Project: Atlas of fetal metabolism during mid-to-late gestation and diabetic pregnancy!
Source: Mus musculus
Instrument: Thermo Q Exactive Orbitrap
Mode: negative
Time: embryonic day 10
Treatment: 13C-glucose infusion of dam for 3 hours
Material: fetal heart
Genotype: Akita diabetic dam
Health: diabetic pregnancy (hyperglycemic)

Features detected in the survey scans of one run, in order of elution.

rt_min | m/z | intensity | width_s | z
17.50 | 312.010 | 8.8e4 | 47 | -
17.50 | 328.878 | 7.2e4 | 24 | -
17.50 | 377.981 | 6.9e4 | 24 | -
17.50 | 183.028 | 5.8e4 | 37 | -
17.50 | 310.876 | 5.5e4 | 24 | -
17.50 | 182.946 | 3.7e4 | 34 | -
17.50 | 418.864 | 2.7e4 | 14 | -
17.50 | 288.885 | 2.6e4 | 24 | -
17.50 | 292.908 | 1.8e4 | 24 | -
17.50 | 448.835 | 1.7e4 | 14 | -
17.50 | 355.999 | 1.3e4 | 82 | -
17.56 | 120.971 | 1.5e5 | 185 | -
17.56 | 370.871 | 1.1e5 | 17 | -
17.56 | 436.843 | 9.5e4 | 13 | -
17.56 | 372.892 | 9.2e4 | 17 | -
17.56 | 330.879 | 7.1e4 | 20 | -
17.56 | 438.863 | 7.0e4 | 17 | -
17.56 | 291.894 | 6.6e4 | 17 | -
17.56 | 311.890 | 6.4e4 | 24 | -
17.56 | 350.868 | 5.4e4 | 17 | -
17.56 | 394.849 | 5.4e4 | 20 | -
17.56 | 416.840 | 4.8e4 | 23 | -
17.56 | 336.887 | 4.5e4 | 14 | -
17.56 | 564.787 | 4.4e4 | 14 | -
17.56 | 250.919 | 4.0e4 | 17 | -
17.56 | 434.840 | 3.8e4 | 17 | -
17.56 | 417.973 | 3.4e4 | 17 | -
17.56 | 304.900 | 3.0e4 | 17 | -
17.56 | 483.944 | 2.4e4 | 14 | -
17.56 | 378.871 | 1.8e4 | 17 | -
17.56 | 253.079 | 1.2e4 | 133 | -
17.62 | 344.875 | 7.2e4 | 17 | -
17.62 | 396.859 | 6.5e4 | 14 | -
17.62 | 366.883 | 6.5e4 | 17 | -
17.62 | 397.857 | 6.0e4 | 17 | -
17.62 | 450.839 | 5.8e4 | 14 | -
17.62 | 356.883 | 5.1e4 | 14 | -
17.62 | 419.865 | 5.0e4 | 17 | -
17.62 | 478.855 | 4.4e4 | 17 | -
17.62 | 303.901 | 4.3e4 | 17 | -
17.62 | 408.853 | 4.2e4 | 24 | -
17.62 | 409.865 | 4.2e4 | 14 | -
17.62 | 523.816 | 3.3e4 | 13 | -
17.62 | 429.845 | 3.2e4 | 14 | -
17.62 | 210.079 | 3.2e4 | 13 | -
17.62 | 182.996 | 3.1e4 | 27 | -
17.62 | 442.850 | 3.0e4 | 14 | -
17.62 | 243.979 | 2.7e4 | 212 | -
17.62 | 254.069 | 1.6e4 | 17 | -
17.67 | 182.971 | 8.9e4 | 522 | -
17.67 | 182.934 | 7.0e4 | 30 | -
17.67 | 558.814 | 4.5e4 | 13 | -
17.67 | 452.850 | 4.2e4 | 20 | -
17.67 | 184.930 | 2.4e4 | 20 | -
17.67 | 246.960 | 1.7e4 | 495 | -
17.73 | 182.954 | 1.0e5 | 95 | -
17.73 | 101.979 | 2.8e4 | 20 | -
17.73 | 184.935 | 2.7e4 | 85 | -
17.73 | 682.764 | 1.9e4 | 13 | -
17.78 | 96.986 | 4.6e5 | 10 | -
17.78 | 170.117 | 8.9e4 | 650 | -
17.78 | 95.979 | 3.9e4 | 522 | -
17.78 | 182.979 | 3.3e4 | 27 | -
17.84 | 82.973 | 2.6e5 | 17 | -
17.90 | 200.956 | 1.9e5 | 29 | -
17.90 | 134.984 | 1.2e5 | 105 | -
17.96 | 123.003 | 2.3e5 | 16 | -
17.96 | 122.955 | 2.1e5 | 16 | -
17.96 | 188.919 | 1.8e5 | 20 | -
17.96 | 266.928 | 1.6e5 | 62 | -
18.01 | 122.961 | 4.8e5 | 13 | -
18.01 | 122.930 | 4.3e5 | 21 | -
18.01 | 184.899 | 1.5e5 | 52 | -
18.06 | 122.962 | 5.0e5 | 18 | -
18.06 | 228.956 | 4.8e5 | 24 | -
18.06 | 182.987 | 4.1e5 | 52 | -
18.06 | 228.837 | 3.9e5 | 15 | -
18.06 | 100.957 | 3.7e5 | 18 | -
18.06 | 188.921 | 3.0e5 | 21 | -
18.06 | 131.966 | 2.7e5 | 59 | -
18.06 | 79.862 | 2.4e5 | 27 | -
18.06 | 122.957 | 2.4e5 | 33 | -
18.06 | 100.991 | 2.0e5 | 43 | -
18.06 | 180.925 | 1.9e5 | 42 | -
18.06 | 290.931 | 1.9e5 | 33 | -
18.06 | 206.869 | 1.7e5 | 39 | -
18.06 | 294.870 | 1.7e5 | 21 | -
18.06 | 122.973 | 1.5e5 | 28 | -
18.06 | 372.891 | 1.3e5 | 16 | -
18.11 | 186.970 | 4.2e5 | 55 | -
18.11 | 188.926 | 3.8e5 | 52 | -
18.11 | 286.924 | 3.7e5 | 27 | -
18.11 | 188.868 | 3.6e5 | 36 | -
18.11 | 250.938 | 3.6e5 | 52 | -
18.11 | 400.784 | 2.8e5 | 15 | -
18.11 | 122.975 | 2.6e5 | 30 | -
18.11 | 400.650 | 2.4e5 | 15 | -
18.11 | 188.904 | 2.2e5 | 52 | -
18.11 | 637.289 | 2.1e5 | 33 | -
18.11 | 206.938 | 2.0e5 | 25 | -
